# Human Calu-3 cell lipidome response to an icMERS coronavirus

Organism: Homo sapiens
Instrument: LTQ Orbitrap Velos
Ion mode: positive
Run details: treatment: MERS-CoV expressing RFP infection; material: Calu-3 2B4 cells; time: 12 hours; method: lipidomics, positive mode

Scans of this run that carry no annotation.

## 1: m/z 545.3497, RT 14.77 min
527.3696 100
266.1544 85
485.0774 34
255.1492 33
528.2874 29
504.1614 27
284.9741 27
282.1372 23
284.1642 23
183.2040 22
489.3284 21
320.2057 21
289.2843 21
301.3462 20
519.9158 19
227.1828 19
501.7155 19
503.0555 18
429.4459 18
509.5442 16
338.7592 16
471.1445 15
425.2412 15
242.1007 13
207.9526 13
248.1841 12
486.5687 12
318.2319 11
371.1789 11
241.0341 11
409.4218 10
427.2945 10
403.4131 9
277.2598 9
439.0194 9
353.2471 9

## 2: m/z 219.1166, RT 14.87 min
91.0608 100
141.0920 74
149.0517 50
174.9412 25
201.2026 21
135.0158 12
123.0304 10
163.2115 9
195.9239 9
161.1250 6
137.0090 6
159.1695 6
109.1013 6
202.1277 5
121.1637 5
131.0081 4
192.1857 3

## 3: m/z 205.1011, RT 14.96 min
187.2020 100
135.1728 50
188.0948 43
109.0547 38
149.0228 35
177.0846 34
106.9997 29
107.9553 26
200.1371 22
163.9974 17
201.0078 15
161.1558 13
198.1325 12
163.1075 9
159.0350 5
92.9908 4

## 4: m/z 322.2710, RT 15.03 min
305.2360 100
304.2509 74
224.2288 12
198.2117 12
287.2913 11
303.3451 8
203.2145 7
276.3029 6
263.2099 6
264.2086 5
207.0857 4
238.1963 4
150.1087 4
252.2821 4
234.1405 4
262.2392 4
245.2127 4
124.1326 4
269.2711 3
181.2165 3
173.0851 3
196.0473 3
277.2733 3
193.2333 3
175.2150 3
125.1064 3
261.1689 2
163.1377 2
136.0775 2
170.1797 2
204.2628 2

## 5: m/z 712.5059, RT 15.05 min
375.1719 100
319.1091 25
431.2344 11
263.0464 4

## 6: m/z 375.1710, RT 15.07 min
319.1093 100
375.1721 95
263.0467 26

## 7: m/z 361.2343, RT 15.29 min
343.2615 100
300.9516 28
333.2331 25
325.2961 24
179.1933 22
344.1737 21
275.9857 17
316.0880 15
303.3283 13
195.1111 12
257.2101 12
319.3961 11
306.1924 10
231.2126 10
267.2185 9
259.1205 8
206.8208 8
165.1892 7
289.0277 7
286.3352 7
305.2362 6
290.1442 6
233.1414 6
171.1155 6
269.1981 5
278.9000 5
275.2635 5
327.1594 4
265.1891 4
161.0369 4
317.3336 4
245.2776 4
123.0466 4
149.1575 4
277.3053 3
241.1596 3

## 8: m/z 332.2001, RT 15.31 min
166.9851 100
128.9536 99
119.0859 45
246.9704 45
212.2356 36
325.1442 33

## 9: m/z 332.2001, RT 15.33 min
315.3047 100
314.2260 78
297.2459 51
276.3096 24
288.1887 24
247.8994 16
209.1856 15
219.2089 13
193.0329 11
273.1886 11
278.2406 11
274.2174 10
254.0453 10
161.9707 10
272.0724 10
161.0482 9
304.1968 8
123.0799 8
203.0287 8
239.1353 8
150.1017 7
191.2407 7
175.0551 7
136.1698 6
208.1102 6
134.9549 6
233.1072 6
306.9041 6
269.0350 6
103.9280 5
178.9555 5
247.0042 5
232.1913 5
95.0404 5
261.2480 5
142.1896 5

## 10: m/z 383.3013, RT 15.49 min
365.3032 100
261.2148 39
323.2578 25
325.2489 19
366.3354 16
383.2971 12
320.3260 11
267.2391 10
294.2597 8
374.3458 8
321.3007 8
195.1565 8
327.1314 7
265.3116 7
348.2619 7
225.1493 6
295.1066 6
339.4212 5
217.2631 5
269.3195 5
313.1784 5
309.3110 5
199.1523 5
171.0341 5
221.1605 5
125.0277 4
284.9831 4
351.4053 3
271.1413 3
253.0952 3
307.3722 3
279.2574 3
139.1068 3
347.4277 3
219.0602 3
155.0847 3

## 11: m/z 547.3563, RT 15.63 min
530.4444 100
487.2545 74
505.3760 24
529.4039 14
208.0282 6
488.2946 5
504.6841 5
460.4293 2

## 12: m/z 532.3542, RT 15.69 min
376.1752 100
432.2374 99
375.1719 51
488.3005 41
431.2346 24
532.3545 12
320.1138 3
319.1082 3
487.3005 2
